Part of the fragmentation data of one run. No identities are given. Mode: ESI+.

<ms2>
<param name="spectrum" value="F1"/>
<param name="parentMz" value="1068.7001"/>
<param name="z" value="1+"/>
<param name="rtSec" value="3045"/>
<mass>537.603 550.292 564.663 580.615 582.609 675.423 713.434 743.023 744.780 756.604 785.983 905.854 906.849 919.212 931.697 938.933 948.696 983.632 1005.704 1050.829 1052.869 1060.825</mass>
<i>9 6 16 10 100 6 7 7 25 7 11 11 35 6 8 9 18 42 15 50 8 10</i>
</ms2>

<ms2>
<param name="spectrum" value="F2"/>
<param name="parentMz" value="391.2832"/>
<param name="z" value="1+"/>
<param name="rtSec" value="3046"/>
<mass>71.080 113.098 148.981 166.975 261.059 279.119 279.793 335.206 373.454</mass>
<i>14 33 92 21 21 100 4 2 3</i>
</ms2>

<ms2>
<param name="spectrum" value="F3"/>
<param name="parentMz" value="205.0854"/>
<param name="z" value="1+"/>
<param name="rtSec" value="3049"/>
<mass>121.093 130.149 135.041 135.888 143.157 145.192 149.160 151.177 163.051 163.902 187.206 188.241</mass>
<i>7 18 30 9 12 4 100 5 20 26 69 70</i>
</ms2>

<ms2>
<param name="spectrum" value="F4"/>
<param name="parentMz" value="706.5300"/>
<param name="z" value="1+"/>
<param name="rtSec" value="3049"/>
<mass>125.000 184.073 185.077 186.077</mass>
<i>5 100 23 11</i>
</ms2>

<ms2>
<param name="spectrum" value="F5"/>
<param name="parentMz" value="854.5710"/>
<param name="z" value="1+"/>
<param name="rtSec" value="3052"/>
<mass>309.187 353.278 560.535 602.418 626.056 669.696 710.054 714.614 724.511 731.612 742.816 752.796 753.662 766.952 767.722 769.727 794.812 795.576 796.567 809.344 836.645 837.675</mass>
<i>9 10 9 10 8 13 11 8 10 9 19 10 41 11 100 58 35 9 22 10 71 74</i>
</ms2>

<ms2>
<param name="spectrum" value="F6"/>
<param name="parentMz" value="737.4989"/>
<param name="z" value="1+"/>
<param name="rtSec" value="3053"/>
<mass>183.972 227.254 255.239 383.254 480.363 483.708 552.716 578.631 595.476 596.591 617.636 623.654 639.795 676.798 677.714 678.671 679.654 680.509 702.807 718.720 719.720 720.708</mass>
<i>11 10 7 10 6 7 11 7 18 100 16 9 14 7 25 20 17 12 9 8 32 18</i>
</ms2>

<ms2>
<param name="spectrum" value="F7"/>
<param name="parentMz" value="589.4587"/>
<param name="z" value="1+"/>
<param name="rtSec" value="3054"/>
<mass>237.280 251.271 263.332 386.449 473.485 476.564 485.368 501.592 513.474 515.598 527.692 529.416 531.488 533.482 543.623 544.528 545.559 547.432 553.754 570.803 571.619 572.571</mass>
<i>3 14 4 4 3 3 3 5 6 5 4 4 100 12 4 3 4 3 6 7 46 9</i>
</ms2>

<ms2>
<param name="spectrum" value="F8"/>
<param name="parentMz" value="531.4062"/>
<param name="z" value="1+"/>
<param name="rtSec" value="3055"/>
<mass>111.099 167.169 185.179 273.225 291.194 345.225 345.852 513.473</mass>
<i>7 4 4 42 31 100 4 47</i>
</ms2>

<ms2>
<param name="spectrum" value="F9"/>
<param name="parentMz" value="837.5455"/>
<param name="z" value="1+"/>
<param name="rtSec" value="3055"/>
<mass>91.042 106.910 134.944 146.982 184.073 216.983 238.745 297.241 532.497 547.471 569.452 595.762 625.047 629.036 689.805 693.444 752.519</mass>
<i>6 7 6 75 26 7 6 7 6 33 100 6 6 7 5 51 40</i>
</ms2>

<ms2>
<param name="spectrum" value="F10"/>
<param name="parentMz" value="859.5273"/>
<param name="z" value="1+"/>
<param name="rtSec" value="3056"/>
<mass>265.031 282.995 577.633 599.598 617.620</mass>
<i>3 100 48 42 8</i>
</ms2>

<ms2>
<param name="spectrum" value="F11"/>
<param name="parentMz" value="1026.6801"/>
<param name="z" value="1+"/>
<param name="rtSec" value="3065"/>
<mass>520.827 521.654 522.679 538.645 539.717 540.659 682.917 683.988 684.814 702.714 846.120 846.880 863.005 864.058 864.786 1008.879 1010.073</mass>
<i>7 13 12 2 3 4 3 3 4 3 3 5 2 3 12 100 3</i>
</ms2>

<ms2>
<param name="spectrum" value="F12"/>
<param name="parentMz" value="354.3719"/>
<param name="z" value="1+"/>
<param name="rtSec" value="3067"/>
<mass>103.089 118.123 175.132 336.372 337.306</mass>
<i>100 2 64 11 34</i>
</ms2>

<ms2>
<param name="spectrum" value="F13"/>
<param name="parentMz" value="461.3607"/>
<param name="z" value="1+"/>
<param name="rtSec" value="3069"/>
<mass>85.087 99.104 113.123 141.087 149.033 155.112 166.977 289.130 303.145 307.176 321.319 442.486 443.431</mass>
<i>28 31 8 66 8 45 2 100 82 33 26 2 9</i>
</ms2>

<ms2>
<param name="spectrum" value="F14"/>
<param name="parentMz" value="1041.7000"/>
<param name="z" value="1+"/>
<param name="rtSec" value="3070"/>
<mass>423.175 426.021 440.502 495.486 538.388 554.593 555.948 601.613 602.523 603.605 825.625 844.713 862.602 879.775 880.892 930.014 936.589 972.120 978.789 982.975 1007.005 1023.868</mass>
<i>18 19 21 20 17 28 100 29 21 40 39 33 23 18 18 34 20 24 20 37 28 82</i>
</ms2>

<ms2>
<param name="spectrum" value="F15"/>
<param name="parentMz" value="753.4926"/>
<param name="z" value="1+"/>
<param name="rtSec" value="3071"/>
<mass>125.000 146.981 184.073 185.077 227.200 547.473 548.475 569.453 570.456 694.442</mass>
<i>3 23 100 12 2 3 5 6 11 3</i>
</ms2>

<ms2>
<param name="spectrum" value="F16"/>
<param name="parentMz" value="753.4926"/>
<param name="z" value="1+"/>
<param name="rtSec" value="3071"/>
<mass>184.072 227.275 569.549 570.604 647.655 693.522 694.555 695.560 706.558 735.659 736.544</mass>
<i>35 5 20 18 3 94 100 7 3 6 2</i>
</ms2>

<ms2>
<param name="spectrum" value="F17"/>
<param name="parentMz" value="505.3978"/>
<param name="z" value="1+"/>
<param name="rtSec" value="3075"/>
<mass>169.195 176.989 221.209 256.309 265.288 266.332 267.203 269.289 283.186 327.354 333.066 349.286 431.487 445.479 447.368 448.187 463.365 469.535 470.450 487.475 488.471 497.156</mass>
<i>6 5 5 7 10 44 7 5 18 5 5 6 10 10 15 7 5 11 5 100 25 10</i>
</ms2>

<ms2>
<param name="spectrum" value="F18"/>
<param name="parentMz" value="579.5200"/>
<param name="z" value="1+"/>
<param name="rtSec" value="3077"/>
<mass>121.088 123.078 135.123 136.141 137.088 149.122 151.150 165.202 222.273 239.283 240.277 247.277 248.308 265.310 266.291 267.279 321.314 322.341 505.605 522.657 560.646 561.658</mass>
<i>5 9 14 8 9 11 9 8 5 48 43 18 22 97 100 12 16 19 7 5 5 6</i>
</ms2>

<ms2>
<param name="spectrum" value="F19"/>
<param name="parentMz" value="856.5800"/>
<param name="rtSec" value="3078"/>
<mass>356.936 504.396 551.335 570.635 596.781 670.523 671.783 697.680 724.845 726.643 756.676 761.547 769.722 780.268 781.103 796.651 798.603 814.730 833.747 838.711 839.721 847.651</mass>
<i>26 19 35 17 18 17 52 19 17 23 20 36 100 22 18 40 46 22 25 94 35 18</i>
</ms2>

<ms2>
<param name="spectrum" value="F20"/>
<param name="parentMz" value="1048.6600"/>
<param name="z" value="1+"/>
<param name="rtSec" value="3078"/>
<mass>347.095 509.147 510.150 527.157 528.161 723.556 884.608 885.609 886.612 1048.663</mass>
<i>1 2 2 3 2 3 11 70 44 100</i>
</ms2>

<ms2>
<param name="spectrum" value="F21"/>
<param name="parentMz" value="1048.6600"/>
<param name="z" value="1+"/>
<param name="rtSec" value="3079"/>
<mass>884.810 885.801 886.796 887.887</mass>
<i>15 100 48 5</i>
</ms2>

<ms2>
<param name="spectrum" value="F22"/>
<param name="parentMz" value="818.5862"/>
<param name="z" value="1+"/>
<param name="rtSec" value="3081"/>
<mass>435.208 461.244 463.427 520.363 542.628 564.249 572.574 613.622 619.743 633.794 635.607 664.601 677.796 686.234 730.942 746.912 758.695 759.770 760.915 800.879 801.758 802.771</mass>
<i>23 13 15 7 12 13 8 7 21 100 49 9 10 10 11 7 11 18 46 52 25 10</i>
</ms2>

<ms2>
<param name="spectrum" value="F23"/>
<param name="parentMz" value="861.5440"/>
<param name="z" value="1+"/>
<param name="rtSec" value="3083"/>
<mass>265.062 282.970 283.984 285.069 577.518 578.659 579.612 580.378 583.430 599.586 600.604 601.684 602.627 605.348 618.660 619.703 676.758 730.754 779.700 825.677 843.759 844.784</mass>
<i>2 100 32 20 11 11 37 2 3 11 16 53 3 2 3 4 5 12 3 3 6 7</i>
</ms2>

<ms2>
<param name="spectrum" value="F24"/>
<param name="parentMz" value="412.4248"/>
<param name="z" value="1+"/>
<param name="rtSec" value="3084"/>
<mass>217.132 301.197 302.364 310.321 338.416 352.322 376.436 385.443 394.423 395.389 403.316 403.954</mass>
<i>2 23 2 2 6 6 3 3 100 14 3 4</i>
</ms2>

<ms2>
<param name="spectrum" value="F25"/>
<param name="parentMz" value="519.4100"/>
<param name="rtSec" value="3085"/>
<mass>165.179 293.240 335.399 356.696 357.362 393.340 401.410 425.446 432.495 435.442 443.357 459.547 461.341 473.343 475.522 477.443 483.564 484.452 491.471 501.517 502.422 503.290</mass>
<i>4 6 5 4 9 5 5 4 12 4 9 13 17 7 5 4 5 5 6 100 13 10</i>
</ms2>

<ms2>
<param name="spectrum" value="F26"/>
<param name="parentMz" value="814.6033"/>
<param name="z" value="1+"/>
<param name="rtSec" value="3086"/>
<mass>184.047 185.089 475.364 476.315 559.693 617.798 620.367 627.625 628.727 629.702 630.512 672.594 673.728 716.693 729.699 738.666 752.914 753.911 755.770 756.710 796.664 797.809</mass>
<i>46 3 7 8 3 4 3 11 11 100 3 4 4 5 3 6 3 3 3 10 29 5</i>
</ms2>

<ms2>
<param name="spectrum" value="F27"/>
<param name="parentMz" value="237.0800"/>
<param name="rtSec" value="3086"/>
<mass>116.968 134.978 152.989 195.036 237.083</mass>
<i>86 11 3 100 6</i>
</ms2>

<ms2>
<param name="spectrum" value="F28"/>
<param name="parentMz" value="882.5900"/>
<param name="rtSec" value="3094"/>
<mass>269.006 283.117 286.974 287.930 577.701 578.489 623.587 625.510 626.410 697.522 751.677 822.607 823.278 864.906</mass>
<i>3 2 100 20 43 2 13 3 5 3 3 5 2 9</i>
</ms2>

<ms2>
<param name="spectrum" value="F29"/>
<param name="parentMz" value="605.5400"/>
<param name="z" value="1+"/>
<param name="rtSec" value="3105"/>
<mass>135.106 137.111 149.147 150.176 151.183 163.130 165.135 247.270 248.265 249.252 265.282 266.253 267.326 304.379 321.312 322.325 323.383 529.729 530.591 531.677 548.655 587.595</mass>
<i>11 4 9 4 7 3 4 21 20 3 100 92 21 5 24 31 10 5 28 13 5 11</i>
</ms2>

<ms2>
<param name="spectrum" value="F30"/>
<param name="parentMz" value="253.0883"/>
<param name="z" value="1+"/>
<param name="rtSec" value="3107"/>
<mass>59.084 98.095 138.074 139.116 140.119 141.176 153.109 154.103 155.130 156.090 178.171 180.156 181.146 193.076 195.107 196.155 197.018 210.232 211.028 217.204 235.261 236.182</mass>
<i>29 3 72 18 22 6 31 9 7 4 17 100 34 5 49 68 4 6 16 3 89 35</i>
</ms2>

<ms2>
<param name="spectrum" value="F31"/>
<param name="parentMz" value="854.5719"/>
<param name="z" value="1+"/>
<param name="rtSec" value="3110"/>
<mass>256.298 476.471 502.537 571.319 605.667 664.656 686.574 696.813 725.735 753.616 767.727 769.616 780.160 794.746 796.784 803.650 810.917 811.790 819.836 836.467 837.606 838.611</mass>
<i>19 13 22 11 13 17 11 17 16 11 65 28 14 46 47 12 29 14 26 84 100 18</i>
</ms2>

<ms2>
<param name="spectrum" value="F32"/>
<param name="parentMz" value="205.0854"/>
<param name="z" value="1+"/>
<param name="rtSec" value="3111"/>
<mass>104.060 145.118 149.126 159.154 163.062 164.024 164.840 176.088 187.198</mass>
<i>7 8 100 6 80 44 9 5 43</i>
</ms2>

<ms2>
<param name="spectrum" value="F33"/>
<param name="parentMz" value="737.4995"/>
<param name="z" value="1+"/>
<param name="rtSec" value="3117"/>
<mass>124.999 184.073 185.077 186.077 605.375 639.440 661.434</mass>
<i>3 100 15 3 5 11 5</i>
</ms2>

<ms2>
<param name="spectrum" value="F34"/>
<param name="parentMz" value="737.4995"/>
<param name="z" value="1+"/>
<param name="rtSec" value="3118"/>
<mass>184.065 185.115 227.273 481.335 551.779 552.691 553.679 596.731 613.807 624.637 625.672 639.663 677.488 678.600 679.581 693.646 694.657 702.940 719.619 720.630 727.958</mass>
<i>55 7 3 3 2 23 3 8 3 7 10 47 8 18 100 7 6 3 14 4 3</i>
</ms2>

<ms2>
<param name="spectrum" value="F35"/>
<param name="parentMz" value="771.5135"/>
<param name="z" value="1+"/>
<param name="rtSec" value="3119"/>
<mass>184.131 194.998 337.327 515.356 577.607 599.627 600.607 617.607 630.812 711.575 712.612 753.056 753.723</mass>
<i>8 93 2 6 79 100 3 8 2 4 4 3 8</i>
</ms2>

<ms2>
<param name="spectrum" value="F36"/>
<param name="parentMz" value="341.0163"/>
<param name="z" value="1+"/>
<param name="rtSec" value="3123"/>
<mass>91.057 310.968 324.986 326.964 341.017</mass>
<i>3 1 39 1 100</i>
</ms2>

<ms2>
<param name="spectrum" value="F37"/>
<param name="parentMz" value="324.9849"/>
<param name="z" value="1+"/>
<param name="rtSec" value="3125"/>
<mass>138.086 149.154 177.116 205.190 207.243 211.149 213.118 223.257 227.254 228.142 234.145 264.301 265.201 269.192 279.255 282.228 296.195 306.359 307.298 308.115 310.122 311.186</mass>
<i>4 4 4 8 6 8 5 5 10 5 4 8 6 8 9 11 15 12 100 22 59 4</i>
</ms2>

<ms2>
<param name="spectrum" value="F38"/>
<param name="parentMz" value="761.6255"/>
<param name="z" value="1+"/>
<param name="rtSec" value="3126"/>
<mass>170.092 184.082 185.113 282.113 284.275 355.348 356.100 396.361 476.552 503.902 505.292 522.459 527.463 555.365 576.665 620.857 669.170 703.716 725.722 726.645 742.850 743.674</mass>
<i>3 100 22 7 3 5 5 3 7 6 7 6 5 4 99 53 4 10 3 3 3 20</i>
</ms2>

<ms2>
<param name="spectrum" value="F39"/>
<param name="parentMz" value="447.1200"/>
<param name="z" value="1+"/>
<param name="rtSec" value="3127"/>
<mass>149.044 150.043 151.041 167.055 169.051 225.044 227.039 326.984 341.016 342.016 343.015 344.994 359.027 360.028 361.025 431.086</mass>
<i>32 3 13 13 5 6 6 6 7 7 38 6 16 16 100 3</i>
</ms2>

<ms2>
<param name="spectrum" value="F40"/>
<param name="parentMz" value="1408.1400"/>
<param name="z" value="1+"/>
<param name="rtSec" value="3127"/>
<mass>98.984 125.000 184.073 185.077 186.077</mass>
<i>4 11 100 13 2</i>
</ms2>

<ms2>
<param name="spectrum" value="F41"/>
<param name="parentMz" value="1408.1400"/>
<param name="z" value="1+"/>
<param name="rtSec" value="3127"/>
<mass>685.782 686.705 703.712 704.703 705.710 717.787 718.834 886.835 887.808 888.793</mass>
<i>3 4 74 100 33 3 3 45 72 33</i>
</ms2>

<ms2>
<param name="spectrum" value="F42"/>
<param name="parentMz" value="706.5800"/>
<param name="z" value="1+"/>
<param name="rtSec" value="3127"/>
<mass>125.000 184.073 185.077 186.077 187.081</mass>
<i>4 100 32 26 3</i>
</ms2>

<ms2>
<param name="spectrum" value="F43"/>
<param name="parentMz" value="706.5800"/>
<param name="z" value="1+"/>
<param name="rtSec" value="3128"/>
<mass>184.112 185.092 186.088 187.118 687.749 688.778</mass>
<i>100 35 23 3 10 10</i>
</ms2>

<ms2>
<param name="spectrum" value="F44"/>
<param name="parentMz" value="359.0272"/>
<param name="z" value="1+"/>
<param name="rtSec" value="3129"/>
<mass>113.107 155.151 167.107 184.138 186.849 189.175 200.115 207.142 213.047 256.152 275.186 299.205 303.371 323.198 327.213 327.838 330.355 341.028 343.105 348.707</mass>
<i>4 6 4 7 5 4 6 3 15 5 8 2 12 5 27 3 6 100 12 8</i>
</ms2>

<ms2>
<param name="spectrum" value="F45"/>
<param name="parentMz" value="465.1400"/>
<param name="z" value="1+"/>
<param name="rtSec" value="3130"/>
<mass>106.910 149.045 150.044 151.041 152.141 167.055 169.940 184.073 223.283 311.860 311.954 341.004 342.017 343.015 344.014 360.028 361.025 362.026 376.939 432.085</mass>
<i>5 20 9 7 5 11 5 46 5 5 5 7 13 18 37 23 44 100 5 16</i>
</ms2>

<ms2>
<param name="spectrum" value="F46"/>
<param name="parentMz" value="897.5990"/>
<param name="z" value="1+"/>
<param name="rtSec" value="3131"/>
<mass>283.059 424.497 581.987 615.468 628.866 632.684 637.589 703.808 704.669 728.875 756.814 780.556 785.196 798.936 799.893 804.870 807.708 838.525 853.607 861.891 879.766 882.184</mass>
<i>16 20 18 17 16 16 57 92 29 13 76 20 16 14 14 16 16 30 14 20 100 54</i>
</ms2>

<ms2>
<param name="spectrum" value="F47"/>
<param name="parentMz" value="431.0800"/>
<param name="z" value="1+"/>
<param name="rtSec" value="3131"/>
<mass>149.045 150.043 151.041 167.055 168.055 169.052 225.042 227.039 324.984 326.984 341.017 342.017 343.015 344.994 359.028 360.028 361.025</mass>
<i>32 4 12 15 2 5 5 4 2 7 7 6 37 5 16 16 100</i>
</ms2>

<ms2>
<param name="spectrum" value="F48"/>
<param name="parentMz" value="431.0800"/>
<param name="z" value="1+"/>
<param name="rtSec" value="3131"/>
<mass>341.100 342.134 343.080 344.026 361.066</mass>
<i>16 17 100 3 4</i>
</ms2>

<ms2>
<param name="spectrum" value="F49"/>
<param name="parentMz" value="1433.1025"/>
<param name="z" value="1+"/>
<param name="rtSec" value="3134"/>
<mass>685.762 703.629 717.736 730.027 730.668 744.661 913.712 914.671 1081.761 1173.320</mass>
<i>2 59 4 5 76 8 100 3 3 2</i>
</ms2>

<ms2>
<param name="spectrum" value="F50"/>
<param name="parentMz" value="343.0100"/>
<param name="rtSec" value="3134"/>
<mass>91.057 93.054 312.965 324.362 325.987 326.984 341.002 343.015</mass>
<i>4 1 1 2 24 47 2 100</i>
</ms2>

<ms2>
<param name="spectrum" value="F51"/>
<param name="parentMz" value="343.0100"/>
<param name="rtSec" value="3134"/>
<mass>165.074 191.193 214.257 230.216 243.278 253.183 324.381 325.366 326.023 327.075 328.092 328.986</mass>
<i>2 3 2 2 4 3 27 14 54 100 16 2</i>
</ms2>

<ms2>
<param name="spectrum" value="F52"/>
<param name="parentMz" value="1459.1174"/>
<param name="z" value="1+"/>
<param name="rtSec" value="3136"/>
<mass>685.732 703.666 717.794 756.635 757.463 770.678 859.804 939.722</mass>
<i>2 54 3 88 2 9 2 100</i>
</ms2>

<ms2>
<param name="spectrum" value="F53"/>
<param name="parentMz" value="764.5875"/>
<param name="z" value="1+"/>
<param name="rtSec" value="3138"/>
<mass>577.688 578.764 579.638 580.363 623.667 666.588 706.722 707.636</mass>
<i>17 19 100 2 8 2 67 3</i>
</ms2>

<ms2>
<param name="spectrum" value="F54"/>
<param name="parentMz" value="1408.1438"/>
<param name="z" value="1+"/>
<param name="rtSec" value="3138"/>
<mass>685.714 703.704 704.725 705.759 706.678 707.680 717.732 718.731 720.703 721.689 830.790 886.909 887.933 888.880 889.761 890.736 891.610</mass>
<i>2 64 51 14 83 48 4 3 10 5 2 4 10 11 100 75 3</i>
</ms2>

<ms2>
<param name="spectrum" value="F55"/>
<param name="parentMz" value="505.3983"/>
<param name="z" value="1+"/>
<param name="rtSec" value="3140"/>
<mass>194.942 221.128 223.223 235.095 281.077 283.159 355.074 404.363 417.367 418.413 432.893 441.510 445.352 446.709 447.448 449.471 459.540 469.470 470.360 487.477 488.480 497.088</mass>
<i>5 6 8 10 8 18 5 6 11 6 6 5 16 11 21 6 14 10 7 100 23 27</i>
</ms2>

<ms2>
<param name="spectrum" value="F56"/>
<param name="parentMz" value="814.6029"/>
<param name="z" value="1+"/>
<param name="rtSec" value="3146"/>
<mass>184.001 185.023 515.737 558.220 567.214 585.897 627.710 628.731 629.688 630.721 631.651 672.723 673.641 716.654 728.856 729.628 730.403 755.153 756.045 756.896 796.709 797.757</mass>
<i>24 2 3 3 2 3 7 19 100 7 3 2 3 6 2 60 3 6 2 9 16 3</i>
</ms2>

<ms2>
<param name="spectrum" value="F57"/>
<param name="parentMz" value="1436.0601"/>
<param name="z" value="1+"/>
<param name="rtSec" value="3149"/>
<mass>670.630 706.653 720.661 728.682 729.723 730.677 731.644 744.676 889.803 913.719 1377.237</mass>
<i>2 89 14 10 17 100 3 14 5 7 6</i>
</ms2>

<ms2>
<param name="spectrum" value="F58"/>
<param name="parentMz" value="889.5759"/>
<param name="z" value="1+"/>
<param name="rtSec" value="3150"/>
<mass>581.378 607.510 627.786 628.825 629.656 647.698 689.676 706.601 707.592 720.656 727.801 758.917 801.439 804.813 813.760 816.573 831.235 845.936 847.470 855.852 871.729 872.801</mass>
<i>4 8 5 8 35 3 4 100 3 3 4 13 3 5 3 3 9 9 3 3 21 6</i>
</ms2>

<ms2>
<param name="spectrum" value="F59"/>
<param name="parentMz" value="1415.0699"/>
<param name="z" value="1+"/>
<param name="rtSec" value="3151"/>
<mass>706.670 707.676 708.657 709.664 720.683 721.676 722.697 723.690 889.783 890.730 891.789 1355.198 1356.319</mass>
<i>50 100 72 18 7 13 10 3 2 6 6 5 4</i>
</ms2>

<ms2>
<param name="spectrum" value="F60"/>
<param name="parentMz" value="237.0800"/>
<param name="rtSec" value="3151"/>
<mass>116.968 134.979 152.989 195.036 237.083</mass>
<i>100 11 4 84 3</i>
</ms2>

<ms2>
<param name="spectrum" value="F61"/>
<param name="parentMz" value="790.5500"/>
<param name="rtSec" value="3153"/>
<mass>603.660 604.723 605.684 606.651</mass>
<i>12 17 100 2</i>
</ms2>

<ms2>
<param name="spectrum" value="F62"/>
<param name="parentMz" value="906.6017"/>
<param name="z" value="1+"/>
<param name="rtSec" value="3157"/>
<mass>281.030 286.946 355.095 429.129 568.383 577.778 623.251 627.745 706.727 707.766 728.736 745.687 794.933 807.506 819.675 829.827 845.851 848.046 848.841 871.777 888.699 889.846</mass>
<i>8 100 5 11 7 10 16 6 10 7 7 6 6 7 9 8 5 6 23 5 23 13</i>
</ms2>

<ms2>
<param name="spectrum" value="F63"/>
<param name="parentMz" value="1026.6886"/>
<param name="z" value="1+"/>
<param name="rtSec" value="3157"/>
<mass>522.694 540.623 541.677 702.698 863.854 864.775 1008.858</mass>
<i>24 100 3 16 3 24 5</i>
</ms2>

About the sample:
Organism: Homo sapiens
Mass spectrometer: LTQ Orbitrap Velos
Treatment: icMERS-CoV infection
Time: 0 h
Extract: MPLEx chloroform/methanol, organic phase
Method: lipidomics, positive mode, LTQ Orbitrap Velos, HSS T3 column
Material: primary human airway epithelial cells
Title: Primary human airway epithelial cells lipidome response to an icMERS coronavirus
